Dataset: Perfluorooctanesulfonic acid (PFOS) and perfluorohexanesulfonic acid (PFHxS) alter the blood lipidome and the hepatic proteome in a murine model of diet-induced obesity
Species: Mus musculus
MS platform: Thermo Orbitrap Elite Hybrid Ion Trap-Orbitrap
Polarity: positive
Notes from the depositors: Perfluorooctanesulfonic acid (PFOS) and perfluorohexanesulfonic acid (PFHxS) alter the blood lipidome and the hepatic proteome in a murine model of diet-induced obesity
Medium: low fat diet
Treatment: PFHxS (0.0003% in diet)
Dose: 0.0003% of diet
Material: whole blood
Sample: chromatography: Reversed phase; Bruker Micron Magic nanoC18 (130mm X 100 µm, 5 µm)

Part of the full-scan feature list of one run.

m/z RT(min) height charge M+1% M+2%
373.080 21.87 6.4e2 - - -
425.215 21.89 9.6e2 - - -
413.077 21.89 8.8e2 - - -
381.225 21.98 2.8e3 1 23 -
391.284 21.98 1.3e3 - - -
425.288 21.98 7.3e2 - - -
578.339 22.11 9.2e2 - - -
565.283 22.21 1.9e3 - - -
521.257 22.21 1.8e3 - - -
565.072 22.21 6.5e2 - - -
455.249 22.21 5.9e2 - - -
587.327 22.23 3.0e3 - - -
609.309 22.23 3.0e3 1 31 -
604.354 22.23 2.8e3 1 31 -
499.275 22.23 1.2e3 - - -
470.099 22.26 7.8e2 - - -
613.341 22.29 6.9e3 1 28 -
430.888 22.29 2.7e3 - - -
432.885 22.29 2.4e3 - - -
452.870 22.29 1.1e3 - - -
454.867 22.29 6.6e2 - - -
687.201 22.29 6.2e2 - - -
591.359 22.33 1.1e4 1 27 -
417.210 22.33 7.5e2 - - -
579.106 22.38 3.6e3 - - -
742.196 22.38 7.3e2 1 76 -
374.098 22.38 6.1e2 - - -
653.124 22.42 1.0e3 - - -
506.087 22.42 9.9e2 - - -
617.137 22.42 6.2e2 - - -
593.158 22.44 8.5e3 - - -
507.102 22.44 6.8e2 - - -
454.970 22.44 6.7e2 - - -
355.085 22.47 4.4e3 1 17 15
430.914 22.47 1.4e3 - - -
358.066 22.47 7.4e2 - - -
405.210 22.49 6.7e2 - - -
485.043 22.49 6.2e2 - - -
521.135 22.52 7.1e3 - - -
433.083 22.52 9.3e2 - - -
